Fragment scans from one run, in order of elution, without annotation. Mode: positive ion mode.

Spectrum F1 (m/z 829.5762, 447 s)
171.206 488
203.060 457
226.952 356
279.098 341
297.331 318
383.310 310
385.202 341
461.349 418
528.424 341
540.711 418
620.429 356
705.490 310
716.442 333
720.198 364
727.513 310
728.479 325
754.510 426
755.500 999
756.503 604
757.500 403
813.582 310
826.521 325

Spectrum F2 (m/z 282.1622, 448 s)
102.093 186
105.070 369
107.051 246
108.062 260
119.087 246
120.053 750
123.082 421
135.081 212
155.075 300
156.068 192
169.081 258
170.096 218
179.068 212
180.083 183
182.093 220
183.072 547
197.087 223
226.098 999
227.099 498
239.102 218
266.127 223
282.158 323

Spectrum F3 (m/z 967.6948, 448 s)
204.182 63
284.813 64
297.939 80
302.121 93
306.935 66
324.821 64
331.894 70
337.220 64
354.935 63
385.269 90
395.833 66
419.036 81
455.311 68
469.395 66
613.409 75
755.515 64
761.721 71
768.978 63
832.586 90
895.610 71
896.611 75
967.687 999

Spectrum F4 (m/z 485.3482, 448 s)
96.092 179
111.041 183
127.117 179
128.074 139
134.106 143
164.145 146
191.179 189
210.117 139
226.949 266
246.944 173
247.173 149
291.227 173
294.254 153
321.208 149
338.262 153
350.226 149
395.256 149
398.253 146
442.957 176
443.351 166
483.435 169
485.345 999

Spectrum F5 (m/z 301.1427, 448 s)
100.962 431
122.078 511
135.009 522
142.960 454
150.098 511
166.163 522
173.118 443
183.102 420
184.102 465
185.124 420
188.077 522
198.118 465
199.131 999
200.256 488
212.237 409
231.159 397
246.179 840
247.213 704
265.165 431
277.100 420
283.223 500
286.222 420

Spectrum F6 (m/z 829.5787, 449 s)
107.046 145
174.135 142
239.175 145
243.136 157
284.877 170
296.183 188
317.119 136
331.201 145
371.238 136
547.987 154
688.476 154
693.488 166
701.367 139
714.595 151
717.454 260
727.502 151
740.492 164
754.492 197
755.495 999
756.502 500
757.502 230
773.499 176

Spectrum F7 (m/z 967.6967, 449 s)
105.038 47
195.102 36
260.885 36
286.114 35
311.312 38
321.869 35
327.225 43
328.213 40
359.875 40
464.304 36
537.384 47
648.613 35
658.601 38
687.411 47
694.049 35
733.392 38
873.419 35
880.556 43
883.062 45
934.197 35
937.168 35
967.690 999

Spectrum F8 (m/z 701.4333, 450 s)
133.080 219
167.052 256
184.892 214
187.071 342
296.676 278
326.184 272
327.071 203
385.226 214
419.235 278
561.874 262
590.302 256
591.307 299
645.363 999
645.429 224
646.370 283
646.420 208
647.368 219
657.519 208
673.461 251
698.986 230
699.464 337
701.429 342

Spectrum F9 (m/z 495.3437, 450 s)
123.125 184
124.121 193
125.132 221
156.983 203
173.160 262
184.892 281
223.124 239
270.232 239
315.809 193
341.020 175
350.159 180
354.845 180
410.165 198
447.303 184
454.373 226
455.401 198
456.331 170
485.358 198
486.806 193
492.457 180
493.314 226
495.337 999

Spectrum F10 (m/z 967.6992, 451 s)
186.003 51
224.870 63
227.165 41
283.085 43
294.107 64
295.071 44
298.310 41
302.239 48
324.854 43
440.945 49
485.358 40
512.298 64
515.271 54
537.425 43
769.380 49
882.944 41
952.941 41
954.877 43
961.611 40
963.482 41
965.722 49
967.687 999

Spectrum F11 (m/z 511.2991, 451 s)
95.075 95
123.114 105
132.083 91
143.019 100
149.029 114
165.095 95
173.097 107
198.051 93
218.078 107
229.157 167
245.823 116
267.158 105
275.113 423
304.280 93
318.773 102
341.200 112
355.205 121
360.181 100
426.270 107
479.221 114
481.402 100
511.292 999

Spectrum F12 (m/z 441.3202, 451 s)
132.081 342
132.097 264
146.974 328
159.075 278
160.073 378
162.132 378
176.917 278
184.018 243
190.094 228
234.162 357
241.192 271
260.229 243
279.114 335
329.920 243
362.155 264
365.291 300
385.336 293
395.307 350
413.137 357
421.345 243
424.299 264
441.315 999

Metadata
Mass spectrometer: maXis
Preparation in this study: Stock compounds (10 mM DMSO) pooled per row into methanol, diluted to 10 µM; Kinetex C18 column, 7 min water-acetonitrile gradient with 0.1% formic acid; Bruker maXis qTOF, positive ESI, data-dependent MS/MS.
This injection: extract: methanol; dose: 10 µM; run type: standard
Data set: NIH Pharmacologically Active Library
Accession: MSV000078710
